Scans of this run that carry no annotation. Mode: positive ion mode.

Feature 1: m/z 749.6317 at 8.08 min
[628.064,1000]; [648.759,966]; [746.519,966]; [554.897,932]; [716.391,864]; [716.960,814]; [176.072,797]; [413.273,797]; [657.752,780]; [394.302,729]; [135.007,695]; [381.294,695]; [747.557,695]; [360.115,661]; [656.783,661]; [744.075,661]; [379.870,627]; [749.641,627]; [599.954,610]; [713.625,610]; [736.682,610]; [746.937,610]

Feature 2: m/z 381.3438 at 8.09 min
[379.299,1000]; [172.120,927]; [295.185,836]; [175.044,818]; [226.953,800]; [314.879,782]; [378.298,745]; [308.094,727]; [366.286,709]; [205.116,600]; [290.292,527]; [338.337,473]; [379.184,454]; [378.225,345]; [148.184,327]; [315.772,200]; [379.138,182]; [299.259,164]; [185.214,91]

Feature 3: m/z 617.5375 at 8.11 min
[610.842,1000]; [564.685,966]; [112.052,949]; [550.011,864]; [617.532,814]; [614.911,746]; [553.281,712]; [601.196,695]; [273.174,678]; [263.123,661]; [361.267,661]; [438.231,644]; [240.033,610]; [536.097,610]; [549.130,593]; [615.378,593]; [186.997,559]; [394.317,526]; [320.825,458]; [362.917,424]; [481.101,424]; [320.882,407]

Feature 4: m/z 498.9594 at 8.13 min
[226.952,1000]; [362.929,335]; [158.966,317]; [226.983,296]; [476.084,278]; [497.329,239]; [495.969,222]; [424.278,217]; [480.286,217]; [90.977,213]; [277.166,209]; [457.130,209]; [412.982,204]; [184.949,200]; [376.034,200]; [184.886,183]; [395.278,174]; [496.820,156]; [479.236,148]; [407.262,139]; [274.131,130]; [388.846,117]

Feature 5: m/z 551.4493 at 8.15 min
[256.244,1000]; [365.259,917]; [549.894,883]; [503.251,733]; [536.991,700]; [194.113,683]; [362.731,650]; [548.898,633]; [344.020,617]; [482.258,567]; [319.195,533]; [452.797,500]; [549.358,483]; [300.343,467]; [211.200,450]; [549.656,450]; [255.236,433]; [436.986,350]; [538.180,350]; [545.769,267]

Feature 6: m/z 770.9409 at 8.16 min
[158.961,1000]; [498.905,803]; [226.947,775]; [566.889,660]; [362.927,585]; [761.855,428]; [430.919,381]; [628.103,340]; [228.956,292]; [750.680,279]; [768.011,272]; [635.861,265]; [385.227,252]; [705.507,252]; [768.049,252]; [567.874,238]; [728.783,238]; [767.652,238]; [172.138,224]; [703.802,218]; [703.865,218]; [727.098,211]

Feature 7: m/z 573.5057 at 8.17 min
[553.350,1000]; [504.357,983]; [553.668,770]; [571.111,738]; [569.292,721]; [571.344,721]; [439.234,623]; [507.148,607]; [290.162,590]; [378.897,590]; [240.905,524]; [571.401,524]; [211.199,459]; [459.232,443]; [570.360,443]; [255.233,410]; [438.197,393]; [571.748,361]; [571.548,311]; [416.278,213]; [465.712,213]

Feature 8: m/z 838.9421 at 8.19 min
[226.952,1000]; [702.868,760]; [430.910,616]; [566.888,527]; [231.939,411]; [621.218,390]; [567.935,384]; [702.962,377]; [331.163,329]; [837.057,301]; [158.965,294]; [498.899,288]; [362.921,274]; [298.907,260]; [437.194,247]; [634.865,247]; [806.559,240]; [836.597,240]; [536.326,233]; [703.862,226]; [770.846,226]; [770.896,205]

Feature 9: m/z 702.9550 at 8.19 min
[430.912,1000]; [362.927,901]; [498.895,735]; [699.512,576]; [226.945,394]; [566.882,371]; [430.833,364]; [514.521,364]; [666.450,364]; [431.911,318]; [592.309,318]; [665.458,318]; [681.253,318]; [294.973,303]; [393.306,303]; [634.314,295]; [155.968,288]; [158.964,288]; [665.963,288]; [465.227,280]; [632.507,273]; [350.301,258]

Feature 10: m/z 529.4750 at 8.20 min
[256.225,1000]; [347.177,827]; [325.010,654]; [332.279,654]; [420.150,654]; [526.213,634]; [527.386,615]; [319.152,596]; [305.167,480]; [498.887,385]; [449.350,96]

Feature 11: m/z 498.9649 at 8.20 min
[226.952,1000]; [362.924,311]; [373.204,260]; [294.942,251]; [166.981,242]; [496.854,237]; [363.921,219]; [457.843,210]; [223.960,196]; [431.167,196]; [158.971,183]; [495.822,183]; [496.823,183]; [385.230,178]; [477.399,173]; [496.446,169]; [318.872,160]; [496.323,160]; [457.112,155]; [497.235,151]; [443.307,119]; [497.359,119]

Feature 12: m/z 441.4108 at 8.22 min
[397.153,1000]; [293.012,975]; [430.916,925]; [323.123,901]; [329.255,850]; [125.137,825]; [139.053,800]; [228.929,800]; [439.155,750]; [393.910,700]; [399.166,675]; [334.058,625]; [226.953,600]; [164.064,350]; [190.236,275]

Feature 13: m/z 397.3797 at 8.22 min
[395.298,1000]; [395.202,563]

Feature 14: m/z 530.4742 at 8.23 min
[255.226,1000]; [381.297,979]; [226.949,958]; [339.313,854]; [383.277,833]; [393.105,729]; [463.809,729]; [438.442,709]; [430.912,604]; [462.182,604]; [528.479,583]; [294.935,521]; [513.795,292]; [138.892,104]

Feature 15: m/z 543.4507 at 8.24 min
[523.994,1000]; [540.859,833]; [540.352,757]; [271.008,682]; [500.314,682]; [524.659,682]; [158.968,666]; [226.952,591]; [349.111,545]; [403.237,530]; [294.932,515]; [422.350,500]; [200.944,470]; [499.354,470]; [446.896,439]; [149.093,303]; [541.313,273]; [541.415,258]; [513.015,242]; [540.910,197]; [520.466,182]; [439.480,91]

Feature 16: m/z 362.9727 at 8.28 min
[226.953,1000]; [158.964,877]; [90.981,377]; [180.050,288]; [361.304,260]; [361.191,212]; [361.361,185]; [226.099,171]; [327.302,171]; [320.931,110]; [361.229,68]

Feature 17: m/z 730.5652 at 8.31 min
[613.380,1000]; [719.853,1000]; [728.554,981]; [728.005,833]; [226.941,815]; [252.887,796]; [618.360,740]; [270.916,704]; [711.791,704]; [155.102,685]; [362.928,666]; [397.292,630]; [253.874,611]; [627.380,611]; [727.467,593]; [727.553,593]; [728.497,574]; [685.162,537]; [694.445,537]; [253.897,518]; [592.971,518]; [726.834,518]

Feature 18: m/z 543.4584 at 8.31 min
[541.380,1000]; [504.804,935]; [337.926,791]; [263.129,726]; [327.312,694]; [270.971,645]; [289.146,645]; [362.917,565]; [381.316,516]; [441.437,500]; [541.456,500]; [429.270,484]; [513.335,468]; [540.382,435]; [430.850,339]; [516.820,290]

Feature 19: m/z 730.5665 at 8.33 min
[659.730,1000]; [430.915,750]; [661.473,750]; [681.419,750]; [694.455,717]; [158.958,683]; [184.070,683]; [688.164,683]; [727.005,683]; [695.708,667]; [702.440,667]; [320.864,650]; [552.246,650]; [660.389,650]; [727.542,650]; [728.475,650]; [586.937,633]; [481.357,617]; [442.826,600]; [226.956,583]; [652.237,583]; [663.455,583]

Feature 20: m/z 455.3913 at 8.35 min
[351.191,1000]; [282.027,852]; [413.207,815]; [413.268,722]; [437.197,704]; [295.123,667]; [452.306,556]; [387.348,500]; [393.306,482]; [453.381,463]; [434.154,426]; [263.122,222]

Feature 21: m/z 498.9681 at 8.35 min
[226.950,1000]; [362.931,271]; [497.368,230]; [188.910,151]; [188.938,140]; [210.269,137]; [294.938,134]; [496.845,131]; [337.093,121]; [496.322,115]; [497.306,112]; [164.168,107]; [184.870,107]; [479.979,107]; [227.948,99]; [457.132,99]; [497.195,99]; [228.947,96]; [158.968,88]; [332.736,88]; [430.899,88]; [441.809,77]

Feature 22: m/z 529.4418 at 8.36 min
[392.312,1000]; [496.335,843]; [381.336,786]; [527.600,743]; [293.158,629]; [250.183,600]; [481.261,557]; [494.268,529]; [465.209,515]; [527.815,486]; [392.340,471]; [289.116,457]; [202.976,443]; [420.309,414]; [527.393,400]; [459.193,329]; [521.723,329]; [430.911,314]; [374.850,243]; [502.099,229]; [526.902,200]; [412.358,143]

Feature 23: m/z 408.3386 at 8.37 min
[347.277,1000]; [113.023,688]; [406.342,604]; [333.840,563]; [372.129,479]; [94.068,334]; [110.874,125]; [399.841,104]

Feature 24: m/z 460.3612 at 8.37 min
[392.314,1000]; [393.317,270]; [255.179,157]; [369.994,148]; [392.182,125]; [247.125,90]; [457.347,90]; [396.892,87]; [394.218,81]; [390.738,61]; [395.799,52]; [394.308,49]; [336.677,47]

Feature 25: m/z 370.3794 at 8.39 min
[132.103,1000]; [368.429,737]; [310.272,725]; [328.284,325]; [241.183,246]; [329.241,242]; [132.122,225]; [76.011,204]; [311.270,188]; [240.251,171]; [180.817,167]; [258.155,167]; [317.113,162]; [328.735,150]; [330.288,150]; [214.178,137]; [271.089,133]; [289.932,133]; [331.301,121]; [310.717,83]; [330.697,79]; [287.954,71]

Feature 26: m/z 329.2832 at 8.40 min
[314.173,1000]; [268.277,893]; [267.268,750]; [327.277,714]; [235.997,679]; [163.011,661]; [149.132,643]; [258.874,607]; [289.157,571]; [198.900,554]; [304.882,304]; [327.244,286]

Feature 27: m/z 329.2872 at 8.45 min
[303.883,1000]; [287.134,629]; [310.282,597]; [271.882,500]; [313.278,387]; [327.240,274]

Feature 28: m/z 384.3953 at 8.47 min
[382.436,1000]; [144.082,760]; [382.296,640]; [380.257,400]

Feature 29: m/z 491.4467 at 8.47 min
[226.956,1000]; [428.314,932]; [447.328,831]; [290.799,779]; [449.379,779]; [448.296,678]; [425.306,661]; [79.108,644]; [488.369,644]; [373.246,627]; [355.063,593]; [446.815,525]; [447.297,525]; [489.297,525]; [354.898,424]; [430.907,322]; [255.846,85]

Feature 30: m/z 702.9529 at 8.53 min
[430.915,1000]; [362.923,542]; [362.951,452]; [665.449,415]; [665.996,399]; [226.949,388]; [566.891,378]; [181.124,314]; [681.439,309]; [691.173,303]; [632.576,287]; [346.243,282]; [498.896,261]; [699.972,250]; [383.662,245]; [634.178,245]; [227.126,234]; [158.961,229]; [312.293,229]; [158.983,223]; [302.210,223]; [613.414,223]

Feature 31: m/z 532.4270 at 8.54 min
[529.363,1000]; [529.866,884]; [231.128,424]; [175.945,416]; [529.594,409]; [364.217,387]; [465.224,372]; [495.768,365]; [235.130,329]; [226.948,292]; [430.923,278]; [380.288,226]; [529.494,226]; [393.290,219]; [530.383,219]; [329.244,197]; [255.226,190]; [523.515,168]; [529.411,168]; [528.442,146]; [524.539,80]; [198.011,73]

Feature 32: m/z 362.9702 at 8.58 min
[226.950,1000]; [360.328,775]; [158.964,704]; [361.320,266]; [227.957,249]; [228.964,249]; [361.293,243]; [158.022,237]; [267.206,237]; [347.288,225]; [226.914,201]; [76.035,195]; [347.217,189]; [335.900,166]; [240.871,148]; [361.156,136]; [361.183,124]; [205.042,107]; [216.818,101]; [361.362,53]; [303.034,35]

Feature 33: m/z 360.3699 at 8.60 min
[226.956,1000]; [158.964,543]; [358.263,311]; [301.181,245]; [85.962,238]; [217.028,232]; [310.331,219]; [310.797,199]; [357.435,199]; [358.402,79]

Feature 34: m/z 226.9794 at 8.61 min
[158.964,1000]; [209.109,347]; [90.977,267]

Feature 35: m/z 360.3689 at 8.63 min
[158.962,1000]; [232.236,775]; [226.951,738]; [170.924,687]; [226.926,650]; [262.793,525]; [226.979,287]

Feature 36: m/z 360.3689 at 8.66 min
[226.950,1000]; [158.963,592]; [135.058,284]; [167.172,249]; [249.108,249]; [295.085,243]; [358.196,243]; [270.870,219]; [341.306,195]; [291.261,178]; [258.868,172]; [142.036,136]; [159.001,106]; [357.026,106]; [358.263,36]

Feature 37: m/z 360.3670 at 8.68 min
[226.954,1000]; [158.965,738]; [253.130,299]

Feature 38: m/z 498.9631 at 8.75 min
[226.951,1000]; [362.922,273]; [228.955,217]; [360.324,198]; [496.849,172]; [496.317,153]; [294.938,129]; [137.060,126]; [497.310,126]; [90.975,123]; [473.893,115]; [238.933,107]; [455.122,105]; [184.905,102]; [333.396,91]; [158.971,89]; [232.129,89]; [388.837,89]; [496.818,89]; [158.935,86]; [368.107,86]; [451.295,86]

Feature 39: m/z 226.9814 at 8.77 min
[158.964,1000]; [84.368,371]; [185.100,358]; [225.125,296]; [88.475,226]; [151.304,226]

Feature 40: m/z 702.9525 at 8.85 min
[430.915,1000]; [362.933,721]; [498.935,672]; [226.949,612]; [158.963,558]; [566.896,350]; [147.913,344]; [634.870,344]; [694.031,333]; [363.925,328]; [700.423,323]; [227.031,290]; [699.646,279]; [639.122,273]; [678.427,273]; [699.944,273]; [702.955,262]; [294.946,251]; [498.900,246]; [565.147,240]; [572.162,240]; [684.731,235]

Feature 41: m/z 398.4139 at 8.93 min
[356.313,1000]; [338.305,860]; [132.101,736]; [133.103,517]; [354.699,331]; [252.024,309]; [357.316,309]; [90.051,270]; [358.324,236]; [129.002,225]; [158.963,225]; [103.937,214]; [329.248,202]; [363.678,191]; [153.011,185]; [330.172,185]; [340.308,185]; [356.359,180]; [357.357,152]; [395.300,140]; [339.808,135]; [339.320,107]

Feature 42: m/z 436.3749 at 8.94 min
[393.294,1000]; [202.979,397]; [297.859,397]; [242.272,328]; [320.860,328]; [132.928,319]; [390.353,250]; [394.300,241]; [252.893,233]; [338.760,207]; [370.216,207]; [394.668,164]; [301.201,147]; [434.275,78]

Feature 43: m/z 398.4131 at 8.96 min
[356.323,1000]; [338.302,765]; [132.103,693]; [133.106,523]; [227.231,333]; [357.314,333]; [261.110,281]; [132.138,248]; [270.985,248]; [396.210,235]; [97.102,229]; [128.952,229]; [263.129,124]; [372.827,124]; [136.927,111]

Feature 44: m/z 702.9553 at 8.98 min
[430.912,1000]; [498.899,673]; [158.963,667]; [431.917,471]; [226.955,308]; [90.979,298]; [362.924,289]; [430.953,221]; [566.885,202]; [671.899,192]; [321.234,186]; [158.991,173]; [700.460,170]; [180.961,167]; [389.214,167]; [700.975,163]; [133.985,157]; [567.909,157]; [108.133,147]; [305.184,147]; [314.306,147]; [331.927,144]

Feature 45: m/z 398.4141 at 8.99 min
[132.101,1000]; [356.314,589]; [333.153,395]; [338.305,387]; [357.136,339]; [269.102,323]; [133.107,290]; [357.330,290]; [329.248,274]; [357.210,274]; [235.124,218]; [395.308,218]; [395.731,218]; [391.954,185]

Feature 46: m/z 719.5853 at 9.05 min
[226.948,1000]; [717.008,867]; [717.043,430]; [465.231,422]; [717.511,414]; [282.873,399]; [638.086,391]; [184.891,375]; [582.877,367]; [253.865,352]; [654.493,352]; [243.952,344]; [398.232,344]; [255.226,336]; [704.845,336]; [457.115,328]; [235.160,320]; [717.240,320]; [515.906,313]; [233.170,305]; [352.874,305]; [634.859,305]

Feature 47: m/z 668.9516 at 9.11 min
[226.956,1000]; [430.911,762]; [498.893,762]; [362.929,683]; [566.902,683]; [645.407,683]; [311.291,624]; [651.749,584]; [465.227,574]; [298.144,555]; [311.197,544]; [656.200,515]; [221.153,485]; [665.767,475]; [431.903,465]; [601.214,465]; [283.260,446]; [412.366,446]; [651.917,446]; [554.698,436]; [648.797,416]; [581.328,396]

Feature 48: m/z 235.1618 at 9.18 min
[173.985,1000]

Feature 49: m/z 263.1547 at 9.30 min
[222.187,1000]; [150.069,817]; [180.983,817]; [261.144,735]

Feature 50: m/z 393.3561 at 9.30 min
[158.971,1000]; [333.244,1000]; [149.023,934]; [344.200,934]; [350.852,934]; [226.956,848]; [391.238,761]; [390.412,652]; [302.965,587]; [350.815,587]; [335.197,543]; [151.062,304]

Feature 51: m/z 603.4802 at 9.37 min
[226.954,1000]; [235.136,628]; [599.898,617]; [600.882,532]; [158.965,511]; [600.921,500]; [566.935,479]; [599.552,479]; [294.936,468]; [537.266,436]; [371.239,425]; [379.958,425]; [362.940,415]; [162.940,404]; [364.935,404]; [208.106,394]; [256.237,394]; [219.830,383]; [250.894,383]; [465.248,383]; [230.937,362]; [362.920,351]

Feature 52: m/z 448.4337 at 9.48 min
[189.006,1000]; [446.785,1000]; [311.007,845]; [242.927,810]; [259.029,707]; [242.949,655]; [261.019,586]; [381.284,569]; [294.944,535]; [445.331,431]; [149.980,414]; [350.821,414]; [400.903,414]; [226.953,345]

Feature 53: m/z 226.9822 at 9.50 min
[158.964,1000]; [157.090,286]; [187.115,267]; [158.084,236]; [161.974,224]

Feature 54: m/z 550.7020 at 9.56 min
[298.350,1000]; [452.855,568]; [351.049,545]; [486.936,534]; [501.185,523]; [299.340,511]; [548.354,511]; [389.857,489]; [158.965,477]; [409.149,466]; [515.847,455]; [548.321,455]; [127.147,443]; [166.203,443]; [277.927,443]; [548.848,443]; [392.449,432]; [362.916,420]; [520.497,420]; [549.155,409]; [507.452,398]; [548.899,364]

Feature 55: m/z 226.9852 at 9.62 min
[158.965,1000]; [90.979,177]; [129.354,135]; [212.435,38]

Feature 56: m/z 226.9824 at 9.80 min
[158.964,1000]; [210.117,183]; [90.975,171]; [203.033,167]; [185.080,154]; [225.113,106]

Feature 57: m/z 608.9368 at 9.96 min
[226.955,1000]; [606.471,585]; [425.268,566]; [521.844,490]; [363.928,453]; [564.828,443]; [115.085,415]; [223.073,406]; [430.906,396]; [587.335,396]; [308.147,387]; [378.888,387]; [332.884,377]; [266.017,368]; [514.889,358]; [515.855,358]; [578.413,358]; [498.898,349]; [578.921,340]; [217.086,311]; [364.926,311]; [387.155,302]

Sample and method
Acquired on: maXis
Preparation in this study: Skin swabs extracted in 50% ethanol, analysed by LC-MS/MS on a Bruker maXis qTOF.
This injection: material: beauty product; run type: standard
Data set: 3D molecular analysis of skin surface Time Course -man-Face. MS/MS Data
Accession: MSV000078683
